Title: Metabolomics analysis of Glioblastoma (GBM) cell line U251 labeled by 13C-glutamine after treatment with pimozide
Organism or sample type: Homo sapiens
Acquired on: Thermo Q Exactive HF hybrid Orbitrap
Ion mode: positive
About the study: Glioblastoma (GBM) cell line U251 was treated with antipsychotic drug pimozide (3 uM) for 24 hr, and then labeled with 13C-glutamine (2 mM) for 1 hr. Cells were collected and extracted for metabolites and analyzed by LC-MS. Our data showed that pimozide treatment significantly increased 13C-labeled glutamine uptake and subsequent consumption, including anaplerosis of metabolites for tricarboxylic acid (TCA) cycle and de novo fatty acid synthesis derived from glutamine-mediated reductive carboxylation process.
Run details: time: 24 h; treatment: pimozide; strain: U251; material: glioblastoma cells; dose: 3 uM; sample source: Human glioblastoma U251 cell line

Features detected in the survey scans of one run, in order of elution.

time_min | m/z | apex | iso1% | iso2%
5.98 | 329.156 | 2.2e5 | - | -
5.98 | 150.055 | 1.3e6 | - | -
5.98 | 176.055 | 1.7e5 | - | -
5.99 | 354.211 | 1.7e5 | - | -
5.99 | 112.050 | 6.9e5 | - | -
5.99 | 258.108 | 6.4e5 | 8 | -
5.99 | 160.075 | 2.0e5 | - | -
5.99 | 169.069 | 1.9e5 | - | -
5.99 | 453.221 | 1.9e5 | - | -
5.99 | 527.259 | 1.8e5 | - | -
6.00 | 132.081 | 4.3e5 | - | -
6.00 | 130.065 | 3.4e5 | - | -
6.00 | 431.167 | 2.0e5 | - | -
6.01 | 159.091 | 1.2e6 | 14 | -
6.01 | 227.079 | 1.1e6 | 13 | -
6.01 | 146.060 | 9.2e5 | - | -
6.01 | 144.080 | 5.2e5 | - | -
6.01 | 147.113 | 4.4e5 | - | -
6.01 | 170.060 | 2.1e5 | - | -
6.01 | 249.061 | 3.9e5 | - | -
6.01 | 465.221 | 1.9e5 | - | -
6.01 | 156.042 | 1.8e5 | - | -
6.01 | 140.068 | 6.2e5 | - | -
6.02 | 119.083 | 4.5e5 | - | -
6.02 | 101.071 | 9.3e5 | - | -
6.03 | 378.210 | 1.8e5 | - | -
6.03 | 528.300 | 6.0e5 | - | -
6.03 | 436.252 | 3.4e5 | - | -
6.03 | 510.289 | 2.8e5 | - | -
6.03 | 422.237 | 2.3e5 | - | -
6.03 | 332.205 | 1.8e5 | - | -
6.04 | 448.253 | 2.6e5 | - | -
6.04 | 542.315 | 2.4e5 | - | -
6.05 | 584.325 | 1.8e5 | - | -
6.05 | 175.086 | 4.7e5 | - | -
6.05 | 586.341 | 2.7e5 | - | -
6.05 | 69.070 | 1.4e6 | - | -
6.05 | 154.084 | 2.9e5 | - | -
6.05 | 87.093 | 1.9e5 | - | -
6.05 | 420.258 | 2.8e5 | - | -
6.06 | 176.065 | 2.8e5 | - | -
6.06 | 478.263 | 2.0e5 | - | -
6.06 | 229.102 | 1.9e5 | - | -
6.06 | 61.028 | 1.3e6 | - | -
6.06 | 273.048 | 1.1e6 | - | -
6.06 | 524.305 | 4.5e5 | - | -
6.06 | 350.191 | 3.5e5 | - | -
6.06 | 568.330 | 2.6e5 | - | -
6.06 | 257.053 | 2.6e5 | - | -
6.06 | 318.190 | 2.5e5 | - | -
6.06 | 529.302 | 2.1e5 | - | -
6.06 | 149.023 | 1.9e5 | - | -
6.06 | 257.074 | 9.4e5 | - | -
6.06 | 466.263 | 8.0e5 | 32 | -
6.06 | 366.186 | 5.1e5 | - | -
6.06 | 540.300 | 3.6e5 | - | -
6.06 | 480.279 | 2.6e5 | - | -
6.06 | 602.336 | 2.6e5 | - | -
6.06 | 419.314 | 2.1e5 | - | -
6.06 | 614.334 | 2.0e5 | - | -
6.06 | 522.289 | 1.8e5 | - | -
6.07 | 506.294 | 2.1e5 | - | -
6.07 | 580.330 | 1.8e5 | - | -
6.07 | 406.242 | 3.1e5 | - | -
6.07 | 450.268 | 4.5e5 | - | -
6.07 | 512.306 | 4.3e5 | 41 | -
6.07 | 189.086 | 3.0e5 | - | -
6.07 | 378.247 | 1.7e5 | - | -
6.07 | 381.187 | 1.0e6 | 20 | -
6.08 | 468.279 | 4.1e5 | 30 | -
6.08 | 394.243 | 3.9e5 | - | -
6.08 | 362.216 | 2.4e5 | - | -
6.08 | 484.273 | 2.0e5 | - | -
6.08 | 454.264 | 9.9e5 | 26 | -
6.08 | 392.227 | 7.7e5 | - | -
6.08 | 380.227 | 7.3e5 | - | -
6.08 | 438.269 | 6.7e5 | - | -
6.08 | 494.295 | 3.6e5 | - | -
6.08 | 376.232 | 3.3e5 | - | -
6.08 | 452.284 | 2.0e5 | 32 | -
6.08 | 348.200 | 1.9e5 | - | -
6.08 | 598.341 | 1.7e5 | - | -
6.08 | 241.079 | 8.3e5 | - | -
6.08 | 404.226 | 2.6e5 | 14 | -
6.08 | 439.266 | 2.3e5 | - | -
6.09 | 332.206 | 1.7e5 | - | -
6.10 | 139.050 | 9.3e5 | - | -
6.10 | 353.191 | 5.5e5 | 15 | -
6.10 | 222.097 | 1.1e6 | - | -
6.10 | 465.168 | 2.7e5 | 14 | -
6.11 | 260.052 | 6.6e5 | - | -
6.11 | 230.186 | 8.1e5 | 13 | 13
6.11 | 186.076 | 4.4e5 | - | -
6.12 | 175.057 | 2.9e5 | - | -
6.12 | 163.053 | 3.6e5 | - | -
6.12 | 285.130 | 1.8e5 | - | -
6.12 | 221.169 | 1.7e5 | 17 | -
6.12 | 178.053 | 2.8e5 | - | -
6.12 | 329.156 | 2.6e5 | - | -
6.13 | 88.021 | 1.2e6 | - | -
6.13 | 271.115 | 2.6e5 | - | -
6.14 | 186.112 | 7.1e5 | - | -
6.14 | 345.151 | 2.6e5 | - | -
6.14 | 224.113 | 2.4e5 | - | -
6.16 | 227.139 | 2.0e5 | - | -
6.16 | 224.128 | 9.5e5 | - | -
6.16 | 258.108 | 1.9e5 | - | -
6.16 | 83.060 | 1.8e5 | - | -
6.16 | 589.171 | 2.2e5 | - | -
6.16 | 546.258 | 1.9e5 | - | -
6.17 | 178.086 | 3.9e5 | - | -
6.17 | 102.055 | 9.9e5 | - | -
6.17 | 135.027 | 8.6e5 | - | -
6.17 | 472.220 | 4.4e5 | - | -
6.17 | 398.183 | 3.8e5 | 12 | -
6.17 | 484.220 | 3.0e5 | - | -
6.17 | 371.146 | 2.8e5 | - | -
6.17 | 203.102 | 2.5e5 | - | -
6.17 | 468.224 | 2.3e5 | - | -
6.17 | 87.026 | 2.2e5 | - | -
6.17 | 486.235 | 1.9e5 | - | -
6.17 | 412.198 | 1.8e5 | - | -
6.17 | 527.170 | 1.7e5 | - | -
6.17 | 456.225 | 3.7e5 | - | -
6.17 | 410.183 | 3.6e5 | 16 | -
6.17 | 61.011 | 3.5e5 | - | -
6.17 | 342.151 | 2.9e5 | - | -
6.17 | 530.262 | 2.2e5 | - | -
6.17 | 203.138 | 2.0e5 | - | -
6.18 | 134.035 | 1.0e6 | 9 | -
6.19 | 138.055 | 5.9e5 | - | -
6.19 | 393.223 | 2.2e5 | - | -
6.19 | 381.224 | 2.1e5 | - | -
6.19 | 540.303 | 7.9e5 | 25 | -
6.19 | 146.165 | 3.1e5 | - | -
6.19 | 132.077 | 2.1e5 | - | -
6.19 | 421.254 | 1.8e5 | - | -
6.19 | 242.079 | 1.8e5 | - | -
6.19 | 170.117 | 3.0e5 | - | -
6.19 | 162.058 | 4.7e5 | - | -
6.19 | 69.045 | 3.2e5 | - | -
6.20 | 540.805 | 4.7e5 | - | -
6.20 | 352.196 | 3.6e5 | - | -
6.20 | 296.257 | 2.8e5 | - | -
6.20 | 290.159 | 2.7e5 | - | -
6.20 | 292.175 | 2.5e5 | - | -
6.20 | 365.227 | 2.5e5 | - | -
6.20 | 377.227 | 2.5e5 | - | -
6.20 | 113.059 | 2.0e5 | - | -
6.20 | 354.211 | 1.9e5 | - | -
6.20 | 155.106 | 1.9e5 | - | -
6.20 | 152.093 | 1.9e5 | - | -
6.20 | 215.139 | 3.7e5 | - | -
6.20 | 171.101 | 1.7e5 | - | -
6.20 | 324.201 | 2.4e5 | - | -
6.20 | 262.164 | 2.3e5 | - | -
6.20 | 340.196 | 3.0e5 | 32 | -
6.20 | 174.058 | 2.9e5 | - | -
6.20 | 145.097 | 2.5e5 | - | -
6.20 | 95.085 | 2.4e5 | - | -
6.20 | 175.057 | 2.2e5 | - | -
6.21 | 278.159 | 3.6e5 | - | -
6.21 | 192.069 | 3.3e5 | - | -
6.21 | 141.091 | 2.1e5 | - | -
6.21 | 415.164 | 2.1e5 | - | -
6.22 | 244.165 | 1.7e5 | - | -
6.22 | 99.044 | 3.1e5 | - | -
6.22 | 337.168 | 1.8e5 | - | -
6.22 | 183.101 | 2.9e5 | - | -
6.23 | 376.341 | 1.7e5 | - | -
6.24 | 130.050 | 3.3e5 | - | -
6.24 | 109.065 | 2.0e5 | - | -
6.24 | 100.021 | 1.7e5 | - | -
6.24 | 166.053 | 1.3e6 | 6 | 5
6.24 | 164.037 | 7.4e5 | - | -
6.24 | 134.044 | 2.0e5 | - | -
6.24 | 176.055 | 5.5e5 | - | -
6.24 | 153.076 | 1.9e5 | - | -
6.24 | 177.102 | 2.7e5 | - | -
6.24 | 135.066 | 2.3e5 | - | -
6.24 | 205.081 | 3.3e5 | - | -
6.25 | 146.027 | 5.0e5 | - | -
6.25 | 117.102 | 2.3e5 | - | -
6.25 | 237.087 | 5.7e5 | 13 | -
6.26 | 182.081 | 2.0e5 | - | -
6.26 | 367.171 | 7.5e5 | 18 | -
6.26 | 279.685 | 4.6e5 | 29 | -
6.27 | 175.086 | 3.3e5 | 15 | -
6.27 | 281.149 | 2.9e5 | 20 | -
6.27 | 203.081 | 1.2e6 | - | -
6.27 | 155.117 | 3.7e5 | - | -
6.29 | 60.064 | 5.9e5 | - | -
6.29 | 307.082 | 1.1e6 | 27 | -
6.30 | 310.092 | 3.4e5 | - | -
6.31 | 312.099 | 6.2e5 | - | -
6.31 | 169.043 | 2.4e5 | - | -
6.31 | 72.081 | 3.0e5 | - | -
6.31 | 310.590 | 1.9e5 | - | -
6.31 | 134.117 | 4.6e5 | - | -
6.31 | 201.069 | 1.9e5 | 13 | -
